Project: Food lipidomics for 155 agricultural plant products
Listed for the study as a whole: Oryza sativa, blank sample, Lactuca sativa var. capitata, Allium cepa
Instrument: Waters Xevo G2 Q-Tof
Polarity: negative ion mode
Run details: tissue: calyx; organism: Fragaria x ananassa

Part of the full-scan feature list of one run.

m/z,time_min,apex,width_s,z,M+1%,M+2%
195.807,9.75,2.9e2,2,-,-,-
669.447,9.75,2.5e2,1,-,-,-
893.831,9.76,4.0e2,2,-,-,-
1029.852,9.76,1.8e2,2,-,-,-
697.492,9.76,1.3e2,1,-,-,-
107.022,9.76,1.1e2,3,-,-,-
226.900,9.76,2.7e2,3,-,-,-
894.840,9.78,3.7e2,3,-,-,-
319.236,9.78,1.3e2,2,-,-,-
693.453,9.79,2.6e2,3,-,-,-
485.285,9.79,2.1e2,2,-,-,-
123.054,9.79,1.7e2,4,-,-,-
139.005,9.79,1.6e2,2,-,-,-
1004.849,9.79,3.8e2,4,-,-,-
148.049,9.79,2.7e2,2,-,-,-
699.492,9.79,1.7e2,5,-,-,-
1101.906,9.80,3.6e2,4,1,71,-
324.717,9.80,2.4e2,2,-,-,-
144.881,9.80,4.2e2,4,-,-,-
195.811,9.81,3.5e2,4,-,-,-
320.713,9.81,2.8e2,2,-,-,-
201.952,9.81,1.5e2,3,-,-,-
159.975,9.81,1.8e2,2,-,-,-
191.019,9.82,1.1e2,2,-,-,-
109.042,9.82,4.9e2,1,-,-,-
124.054,9.82,2.3e2,1,-,-,-
319.224,9.84,1.4e2,2,-,-,-
893.840,9.84,2.6e2,2,-,-,-
1029.856,9.84,2.3e2,4,-,-,-
219.843,9.84,4.2e2,3,-,-,-
937.535,9.84,2.0e2,1,-,-,-
106.041,9.84,1.7e2,3,-,-,-
1005.883,9.85,2.2e2,2,-,-,-
1101.901,9.85,3.3e2,1,-,-,-
1028.867,9.85,2.6e2,2,-,-,-
142.883,9.86,3.0e2,1,-,-,-
187.942,9.86,1.3e2,1,-,-,-
109.040,9.86,6.1e2,2,-,-,-
134.034,9.86,2.7e2,1,-,-,-
691.429,9.87,2.2e2,2,-,-,-
951.511,9.87,1.1e2,1,-,-,-
695.460,9.87,2.9e2,3,-,-,-
137.008,9.88,2.1e2,2,-,-,-
895.838,9.88,1.5e2,3,-,-,-
142.880,9.88,2.7e2,2,-,-,-
699.502,9.89,1.5e2,3,-,-,-
127.052,9.89,1.1e2,3,-,-,-
146.881,9.89,1.0e2,2,-,-,-
182.838,9.89,1.6e2,2,-,-,-
221.839,9.90,4.7e2,4,-,-,-
195.811,9.90,3.5e2,7,-,-,-
199.802,9.90,2.2e2,3,-,-,-
191.855,9.91,1.6e2,3,-,-,-
197.807,9.92,5.1e2,4,-,-,-
133.014,9.92,1.5e2,3,-,-,-
106.040,9.92,1.4e2,3,-,-,-
699.489,9.92,1.0e2,2,-,-,-
320.718,9.92,3.3e2,2,-,-,-
107.026,9.92,1.1e2,3,-,-,-
693.463,9.93,2.4e2,2,-,-,-
669.446,9.93,3.0e2,4,-,-,-
187.942,9.93,2.0e2,3,-,-,-
224.893,9.94,2.3e2,3,-,-,-
148.048,9.94,1.8e2,5,-,-,-
865.810,9.94,1.4e2,2,-,-,-
299.198,9.94,6.5e2,2,-,-,-
697.479,9.94,3.6e2,1,-,-,-
134.038,9.94,3.1e2,1,-,-,-
1003.848,9.94,2.0e2,4,-,-,-
257.821,9.95,2.4e2,3,-,-,-
344.181,9.95,1.7e2,2,-,-,-
146.965,9.96,4.4e2,2,-,-,-
693.450,9.96,3.7e2,2,-,-,-
142.883,9.96,2.5e2,4,-,-,-
691.439,9.96,3.0e2,3,-,-,-
133.011,9.96,2.8e2,3,-,-,-
669.436,9.97,3.0e2,2,-,-,-
134.032,9.97,1.4e2,2,-,-,-
197.809,9.97,3.9e2,4,-,-,-
134.894,9.97,1.1e2,2,-,-,-
219.847,9.98,3.9e2,7,-,-,-
144.880,9.98,2.6e2,3,-,-,-
199.804,9.98,1.8e2,2,-,-,-
221.838,9.98,2.4e2,2,-,-,-
124.047,9.98,1.2e2,3,-,-,-
130.992,9.99,1.6e2,1,-,-,-
100.937,9.99,3.5e2,2,-,-,-
695.469,9.99,1.8e2,3,-,-,-
1157.979,9.99,1.1e2,2,-,-,-
319.224,10.00,2.5e2,3,-,-,-
138.017,10.00,3.9e2,2,-,-,-
320.715,10.00,4.5e2,3,-,-,-
485.278,10.00,2.8e2,3,-,-,-
892.872,10.00,2.6e2,3,-,-,-
894.882,10.01,2.9e2,2,-,-,-
127.051,10.01,1.3e2,3,-,-,-
865.793,10.01,1.2e2,2,-,-,-
907.837,10.02,4.0e2,2,-,-,-
142.881,10.02,3.7e2,2,-,-,-
324.703,10.02,2.2e2,2,-,-,-
670.451,10.02,1.1e2,2,-,-,-
320.718,10.03,3.9e2,4,-,-,-
669.439,10.03,3.7e2,3,-,-,-
322.710,10.03,3.0e2,2,-,-,-
691.431,10.03,1.8e2,2,-,-,-
672.469,10.03,1.6e2,2,-,-,-
909.845,10.04,2.9e2,1,-,-,-
892.896,10.04,2.0e2,2,-,-,-
159.969,10.05,1.3e2,2,-,-,-
669.453,10.06,2.8e2,3,-,-,-
195.809,10.06,2.3e2,2,-,-,-
695.461,10.06,3.2e2,4,-,-,-
133.011,10.06,3.0e2,1,-,-,-
121.033,10.06,1.5e2,2,-,-,-
136.050,10.07,2.2e2,4,-,-,-
101.935,10.07,1.8e2,2,-,-,-
134.894,10.07,1.1e2,2,-,-,-
320.713,10.07,3.1e2,2,-,-,-
136.054,10.07,2.7e2,2,-,-,-
201.954,10.08,1.6e2,3,-,-,-
107.023,10.08,1.5e2,4,-,-,-
125.037,10.08,1.4e2,2,-,-,-
322.717,10.08,4.0e2,4,-,-,-
197.809,10.08,3.2e2,4,-,-,-
699.501,10.08,1.3e2,2,-,-,-
197.805,10.09,3.8e2,2,-,-,-
182.834,10.09,2.0e2,5,-,-,-
115.001,10.09,1.7e2,3,-,-,-
138.021,10.10,1.3e2,2,-,-,-
106.040,10.10,1.7e2,2,-,-,-
185.913,10.10,1.1e2,2,-,-,-
102.932,10.11,1.6e2,2,-,-,-
699.489,10.11,1.3e2,2,-,-,-
315.192,10.11,1.2e2,4,-,-,-
693.437,10.11,3.3e2,2,-,-,-
195.812,10.11,3.9e2,3,-,-,-
121.044,10.11,1.2e2,2,-,-,-
286.753,10.12,4.3e2,2,-,-,-
109.043,10.12,3.3e2,2,-,-,-
694.455,10.12,3.3e2,2,-,-,-
299.205,10.12,5.7e2,2,1,34,-
670.460,10.12,1.6e2,3,-,-,-
144.881,10.13,3.6e2,1,-,-,-
221.842,10.13,2.7e2,4,-,-,-
101.933,10.13,1.9e2,1,-,-,-
261.895,10.13,1.3e2,2,-,-,-
187.941,10.14,2.3e2,4,-,-,-
134.890,10.14,2.3e2,2,-,-,-
691.432,10.14,3.9e2,2,-,-,-
219.846,10.14,3.3e2,3,-,-,-
669.452,10.15,4.9e2,2,-,-,-
197.806,10.15,3.6e2,2,-,-,-
139.004,10.15,2.4e2,2,-,-,-
320.720,10.15,3.9e2,3,-,-,-
127.051,10.15,2.2e2,2,-,-,-
142.881,10.16,2.5e2,3,-,-,-
671.469,10.16,3.2e2,4,-,-,-
318.723,10.16,2.0e2,2,-,-,-
692.446,10.16,1.2e2,2,-,-,-
124.054,10.16,2.0e2,2,-,-,-
697.482,10.17,2.5e2,2,-,-,-
693.450,10.17,2.2e2,6,-,-,-
182.837,10.17,1.8e2,2,-,-,-
670.440,10.17,1.6e2,4,-,-,-
121.038,10.18,2.7e2,2,-,-,-
139.007,10.18,1.5e2,2,-,-,-
672.476,10.18,1.5e2,2,-,-,-
697.456,10.18,1.0e2,2,-,-,-
322.713,10.18,3.2e2,3,-,-,-
255.821,10.18,1.4e2,4,-,-,-
197.807,10.19,3.2e2,2,-,-,-
669.441,10.19,2.1e2,2,-,-,-
133.013,10.19,2.0e2,2,-,-,-
669.458,10.19,3.0e2,4,-,-,-
136.053,10.19,1.7e2,2,-,-,-
195.811,10.20,4.4e2,1,-,-,-
922.870,10.20,2.9e2,1,-,-,-
344.191,10.20,1.9e2,2,-,-,-
322.719,10.21,3.3e2,2,-,-,-
199.808,10.21,3.0e2,5,-,-,-
299.198,10.21,6.2e2,5,-,-,-
1031.878,10.21,5.7e2,2,-,-,-
300.209,10.21,1.7e2,2,-,-,-
123.056,10.21,3.2e2,2,-,-,-
1030.878,10.22,5.4e2,4,-,-,-
921.870,10.22,4.3e2,1,-,-,-
1129.968,10.22,1.0e2,2,-,-,-
671.456,10.22,1.7e2,1,-,-,-
174.864,10.22,1.5e2,2,-,-,-
124.048,10.22,1.2e2,3,-,-,-
937.532,10.22,1.1e2,2,-,-,-
181.937,10.22,1.1e2,2,-,-,-
146.966,10.23,3.3e2,5,-,-,-
148.049,10.23,1.3e2,2,-,-,-
695.436,10.23,3.1e2,3,-,-,-
300.203,10.23,2.6e2,2,-,-,-
142.881,10.25,4.0e2,2,-,-,-
921.860,10.25,3.3e2,2,-,-,-
123.054,10.25,1.7e2,1,-,-,-
922.876,10.26,1.6e2,4,-,-,-
985.835,10.26,1.1e2,2,-,-,-
109.039,10.26,4.8e2,2,-,-,-
951.508,10.26,1.9e2,2,-,-,-
318.721,10.26,1.8e2,2,-,-,-
107.027,10.27,1.6e2,2,-,-,-
122.042,10.27,1.4e2,2,-,-,-
865.790,10.27,3.3e2,3,-,-,-
866.806,10.27,2.1e2,2,-,-,-
1032.827,10.27,2.0e2,2,-,-,-
123.058,10.27,1.1e2,2,-,-,-
144.882,10.27,4.0e2,5,-,-,-
226.900,10.28,1.3e2,2,-,-,-
669.429,10.28,1.5e2,1,-,-,-
109.043,10.29,4.6e2,2,-,-,-
197.808,10.29,4.2e2,4,-,-,-
123.055,10.30,3.5e2,2,-,-,-
106.042,10.30,3.2e2,2,-,-,-
142.885,10.30,2.5e2,7,-,-,-
124.053,10.30,2.2e2,2,-,-,-
148.052,10.30,1.6e2,4,-,-,-
201.960,10.30,1.2e2,2,-,-,-
669.454,10.31,2.3e2,3,-,-,-
672.467,10.31,1.0e2,2,-,-,-
320.716,10.32,3.6e2,4,-,-,-
136.053,10.32,1.8e2,3,-,-,-
130.991,10.32,1.4e2,2,-,-,-
195.809,10.32,3.9e2,2,-,-,-
319.236,10.32,2.1e2,1,-,-,-
671.465,10.33,1.9e2,4,-,-,-
121.041,10.34,2.0e2,3,-,-,-
139.009,10.34,1.6e2,1,-,-,-
160.894,10.35,2.2e2,2,-,-,-
221.845,10.35,1.6e2,4,-,-,-
694.450,10.35,1.6e2,2,-,-,-
159.893,10.35,1.1e2,3,-,-,-
197.810,10.35,3.5e2,3,-,-,-
322.716,10.35,2.4e2,2,-,-,-
123.058,10.35,1.8e2,3,-,-,-
953.848,10.36,1.1e2,2,-,-,-
201.956,10.37,4.3e2,1,-,-,-
300.206,10.37,2.6e2,4,-,-,-
133.041,10.37,1.2e2,2,-,-,-
101.934,10.38,1.5e2,2,-,-,-
110.036,10.38,1.9e2,3,-,-,-
190.888,10.38,1.2e2,2,-,-,-
181.937,10.38,1.1e2,2,-,-,-
669.447,10.39,3.3e2,4,-,-,-
697.472,10.39,2.0e2,1,-,-,-
106.037,10.39,1.8e2,2,-,-,-
157.928,10.39,1.4e2,1,-,-,-
219.847,10.40,4.1e2,2,-,-,-
226.899,10.40,1.4e2,2,-,-,-
195.810,10.40,2.0e2,3,-,-,-
320.715,10.41,3.5e2,5,-,-,-
187.943,10.41,3.1e2,2,-,-,-
150.066,10.41,1.1e2,4,-,-,-
243.956,10.41,1.1e2,2,-,-,-
923.884,10.42,1.3e2,2,-,-,-
142.883,10.42,2.3e2,4,-,-,-
127.053,10.42,2.0e2,3,-,-,-
106.042,10.43,1.5e2,4,-,-,-
107.026,10.43,1.3e2,2,-,-,-
187.938,10.44,1.7e2,2,-,-,-
133.017,10.44,1.1e2,3,-,-,-
124.050,10.45,1.1e2,3,-,-,-
146.967,10.45,3.3e2,2,-,-,-
219.847,10.45,2.8e2,2,-,-,-
121.038,10.45,2.2e2,4,-,-,-
195.812,10.45,3.1e2,3,-,-,-
894.842,10.45,1.2e2,2,-,-,-
135.026,10.46,1.5e2,3,-,-,-
324.716,10.47,2.2e2,4,-,-,-
219.843,10.47,4.8e2,5,-,-,-
159.977,10.47,2.5e2,3,-,-,-
146.964,10.48,3.9e2,3,-,-,-
187.943,10.48,2.5e2,3,-,-,-
322.714,10.48,2.8e2,5,-,-,-
695.471,10.48,2.5e2,2,-,-,-
691.436,10.49,3.7e2,2,-,-,-
146.969,10.49,3.3e2,3,-,-,-
669.436,10.49,2.8e2,3,-,-,-
344.186,10.49,2.6e2,2,-,-,-
199.803,10.49,2.3e2,1,-,-,-
123.057,10.49,1.9e2,3,-,-,-
142.880,10.50,1.9e2,4,-,-,-
185.910,10.50,1.3e2,3,-,-,-
136.050,10.50,1.1e2,1,-,-,-
133.015,10.51,3.2e2,2,-,-,-
693.444,10.51,2.4e2,2,-,-,-
320.717,10.51,2.8e2,3,-,-,-
324.712,10.52,1.4e2,1,-,-,-
669.446,10.52,2.2e2,4,-,-,-
695.449,10.53,3.4e2,2,-,-,-
151.049,10.53,1.0e2,4,-,-,-
144.882,10.53,5.5e2,2,-,-,-
219.848,10.53,3.8e2,4,-,-,-
136.053,10.53,1.2e2,3,-,-,-
146.967,10.54,6.3e2,2,-,-,-
318.709,10.54,1.2e2,1,-,-,-
142.883,10.55,3.6e2,3,-,-,-
107.026,10.55,1.5e2,3,-,-,-
195.813,10.56,4.6e2,1,-,-,-
399.924,10.56,1.4e2,2,-,-,-
201.954,10.57,1.5e2,5,-,-,-
255.822,10.58,2.7e2,2,-,-,-
671.455,10.58,2.4e2,2,-,-,-
191.020,10.58,1.6e2,2,-,-,-
300.197,10.58,3.2e2,2,-,-,-
144.885,10.58,3.1e2,2,-,-,-
669.435,10.58,2.3e2,2,-,-,-
130.043,10.58,1.6e2,1,-,-,-
121.039,10.58,1.3e2,2,-,-,-
162.841,10.58,1.0e2,4,-,-,-
320.716,10.60,4.3e2,5,-,-,-
199.806,10.60,3.5e2,2,-,-,-
195.814,10.60,3.4e2,3,-,-,-
693.456,10.60,3.1e2,3,-,-,-
123.057,10.60,1.7e2,2,-,-,-
322.717,10.60,3.9e2,3,-,-,-
693.443,10.60,2.9e2,3,-,-,-
136.055,10.60,1.8e2,2,-,-,-
134.037,10.61,1.6e2,3,-,-,-
134.899,10.61,1.2e2,2,-,-,-
324.714,10.61,2.2e2,2,-,-,-
110.024,10.61,1.4e2,1,-,-,-
106.045,10.62,1.6e2,4,-,-,-
142.881,10.63,2.6e2,3,-,-,-
937.516,10.63,1.1e2,3,-,-,-
137.032,10.63,3.3e2,1,-,-,-
324.707,10.64,2.4e2,2,-,-,-
322.719,10.64,4.1e2,2,-,-,-
187.945,10.64,1.8e2,3,-,-,-
197.807,10.65,5.3e2,3,-,-,-
134.032,10.65,4.5e2,2,-,-,-
695.463,10.65,1.6e2,3,-,-,-
320.716,10.65,2.3e2,2,-,-,-
243.949,10.65,1.2e2,2,-,-,-
146.968,10.66,4.2e2,3,-,-,-
693.457,10.66,1.9e2,2,-,-,-
146.879,10.66,1.2e2,2,-,-,-
133.013,10.66,1.2e2,3,-,-,-
261.898,10.67,1.5e2,2,-,-,-
142.880,10.68,5.4e2,1,-,-,-
695.456,10.68,2.5e2,1,-,-,-
671.457,10.68,2.0e2,1,-,-,-
144.881,10.68,3.6e2,5,-,-,-
893.833,10.68,1.7e2,1,-,-,-
195.810,10.69,4.0e2,5,-,-,-
107.028,10.69,1.4e2,1,-,-,-
109.041,10.69,5.5e2,3,-,-,-
100.930,10.69,3.2e2,2,-,-,-
101.938,10.69,1.7e2,2,-,-,-
134.037,10.69,1.4e2,2,-,-,-
139.007,10.69,1.3e2,3,-,-,-
491.354,10.69,1.4e2,2,-,-,-
128.030,10.70,1.7e2,1,-,-,-
485.284,10.70,1.5e2,4,-,-,-
691.423,10.71,2.7e2,1,-,-,-
219.843,10.71,4.4e2,1,-,-,-
195.810,10.71,3.8e2,4,-,-,-
146.968,10.71,3.7e2,2,-,-,-
142.884,10.71,1.6e2,2,-,-,-
320.721,10.72,3.4e2,4,-,-,-
895.831,10.72,1.4e2,2,-,-,-
693.451,10.72,4.1e2,3,-,-,-
130.993,10.73,6.5e2,2,-,-,-
893.821,10.73,5.1e2,3,-,-,-
691.435,10.73,2.6e2,2,-,-,-
197.806,10.73,2.6e2,2,-,-,-
322.714,10.73,2.6e2,2,-,-,-
187.940,10.73,1.3e2,2,-,-,-
199.804,10.74,2.2e2,2,-,-,-
894.828,10.75,2.5e2,2,-,-,-
324.711,10.75,2.4e2,1,-,-,-
197.809,10.75,3.2e2,2,-,-,-
146.963,10.75,2.3e2,2,-,-,-
319.228,10.75,1.4e2,2,-,-,-
106.040,10.76,2.5e2,2,-,-,-
671.468,10.76,2.1e2,2,1,41,-
226.900,10.76,1.4e2,3,-,-,-
112.999,10.76,1.3e2,3,-,-,-
695.461,10.76,2.2e2,3,-,-,-
146.968,10.76,3.9e2,4,-,-,-
134.035,10.76,1.9e2,4,-,-,-
144.884,10.77,3.2e2,4,-,-,-
142.881,10.77,2.1e2,4,-,-,-
133.013,10.78,1.7e2,1,-,-,-
159.974,10.79,3.6e2,3,-,-,-
143.948,10.79,1.9e2,2,-,-,-
669.445,10.81,2.3e2,4,-,-,-
142.883,10.82,4.2e2,2,-,-,-
197.809,10.82,3.3e2,4,-,-,-
164.834,10.82,1.5e2,2,-,-,-
138.018,10.82,1.1e2,2,-,-,-
106.041,10.83,1.6e2,3,-,-,-
144.883,10.83,3.6e2,3,-,-,-
133.015,10.83,1.3e2,2,-,-,-
107.023,10.84,1.4e2,4,-,-,-
245.948,10.84,2.4e2,4,-,-,-
300.198,10.84,1.8e2,2,-,-,-
